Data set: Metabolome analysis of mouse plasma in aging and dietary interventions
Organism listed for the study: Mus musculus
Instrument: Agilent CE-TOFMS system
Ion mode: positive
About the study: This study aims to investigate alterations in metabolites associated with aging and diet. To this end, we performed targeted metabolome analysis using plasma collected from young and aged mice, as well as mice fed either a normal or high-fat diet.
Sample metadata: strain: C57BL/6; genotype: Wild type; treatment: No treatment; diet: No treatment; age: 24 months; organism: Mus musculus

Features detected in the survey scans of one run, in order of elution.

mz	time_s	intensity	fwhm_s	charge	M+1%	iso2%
297.245	1496	2.7e3	8	-	-	-
93.053	1498	3.6e3	7	-	-	-
97.202	1498	2.4e3	11	-	-	-
67.370	1498	2.4e3	7	-	-	-
67.389	1498	2.4e3	5	-	-	-
425.220	1499	6.8e3	53	-	-	-
67.219	1500	3.0e3	5	-	-	-
385.298	1501	2.2e3	7	-	-	-
93.050	1502	4.1e3	41	-	-	-
69.000	1503	5.2e3	11	-	-	-
66.757	1503	3.8e3	7	-	-	-
66.390	1504	6.1e3	6	-	-	-
87.080	1504	2.9e3	35	-	-	-
66.024	1504	8.7e3	11	-	-	-
267.228	1504	2.3e3	19	-	-	-
116.996	1505	5.1e3	7	-	-	-
135.028	1505	3.6e3	33	-	-	-
68.022	1506	4.1e3	5	-	-	-
107.072	1506	3.2e3	7	-	-	-
67.328	1506	2.6e3	5	-	-	-
67.200	1506	3.1e3	5	-	-	-
164.985	1506	2.2e3	22	-	-	-
66.936	1507	3.3e3	5	-	-	-
66.700	1508	4.1e3	7	-	-	-
297.245	1508	2.8e3	8	-	-	-
66.860	1509	3.4e3	3	-	-	-
385.298	1509	2.2e3	3	-	-	-
64.017	1510	3.0e3	16	-	-	-
101.009	1511	2.4e3	19	-	-	-
267.234	1512	2.3e3	11	-	-	-
66.484	1514	5.3e3	7	-	-	-
267.228	1514	2.2e3	6	-	-	-
64.980	1514	2.9e3	7	-	-	-
116.996	1515	4.2e3	5	-	-	-
83.149	1515	2.6e3	13	-	-	-
66.249	1516	7.9e3	3	-	-	-
107.073	1516	3.7e3	43	-	-	-
165.008	1518	2.5e3	5	-	-	-
153.035	1518	7.0e3	29	-	-	-
68.023	1518	3.9e3	12	-	-	-
107.069	1519	3.6e3	8	-	-	-
66.747	1520	4.0e3	6	-	-	-
182.038	1520	2.9e3	9	-	-	-
116.986	1521	4.6e3	11	-	-	-
117.010	1521	2.9e3	5	-	-	-
297.239	1521	2.6e3	22	-	-	-
129.033	1522	7.6e3	19	-	-	-
66.531	1523	5.0e3	5	-	-	-
67.171	1524	3.4e3	4	-	-	-
67.569	1524	2.2e3	12	-	-	-
66.024	1524	8.8e3	6	-	-	-
87.082	1524	2.4e3	8	-	-	-
267.228	1524	2.1e3	7	-	-	-
165.015	1526	2.6e3	18	-	-	-
67.294	1526	2.5e3	5	-	-	-
165.063	1526	6.8e3	57	-	-	-
135.028	1526	3.5e3	81	-	-	-
84.962	1526	2.4e3	12	-	-	-
153.031	1527	7.0e3	21	-	-	-
267.234	1528	2.2e3	8	-	-	-
67.351	1528	2.5e3	6	-	-	-
66.625	1529	4.4e3	4	-	-	-
135.023	1530	3.3e3	11	-	-	-
297.245	1530	2.6e3	16	-	-	-
66.870	1531	3.5e3	9	-	-	-
66.446	1532	5.5e3	3	-	-	-
67.030	1533	3.1e3	9	-	-	-
64.961	1534	2.3e3	5	-	-	-
129.029	1534	7.6e3	16	-	-	-
67.162	1534	3.4e3	9	-	-	-
161.054	1534	3.2e3	6	-	-	-
377.330	1535	3.3e3	219	-	-	-
83.149	1535	2.6e3	8	-	-	-
87.078	1535	2.3e3	11	-	-	-
197.224	1535	2.3e3	3	-	-	-
66.474	1536	5.4e3	6	-	-	-
267.229	1536	2.6e3	10	-	-	-
64.016	1537	2.9e3	27	-	-	-
51.106	1538	2.5e3	51	-	-	-
66.324	1538	7.0e3	7	-	-	-
153.035	1539	7.4e3	6	-	-	-
203.078	1539	2.7e3	147	-	-	-
67.474	1539	2.3e3	7	-	-	-
197.229	1539	2.2e3	26	-	-	-
64.933	1539	2.2e3	10	-	-	-
66.211	1540	8.7e3	7	-	-	-
64.761	1540	2.2e3	5	-	-	-
67.314	1541	2.6e3	7	-	-	-
67.446	1542	2.2e3	4	-	-	-
66.554	1543	4.9e3	5	-	-	-
164.985	1543	2.2e3	24	-	-	-
66.531	1544	5.0e3	11	-	-	-
385.291	1544	2.8e3	33	-	-	-
66.493	1544	5.1e3	4	-	-	-
135.024	1546	3.4e3	8	-	-	-
267.234	1546	2.3e3	7	-	-	-
162.995	1546	4.0e3	11	-	-	-
93.053	1546	3.6e3	9	-	-	-
425.213	1547	6.4e3	10	-	-	-
122.059	1547	2.4e3	67	-	-	-
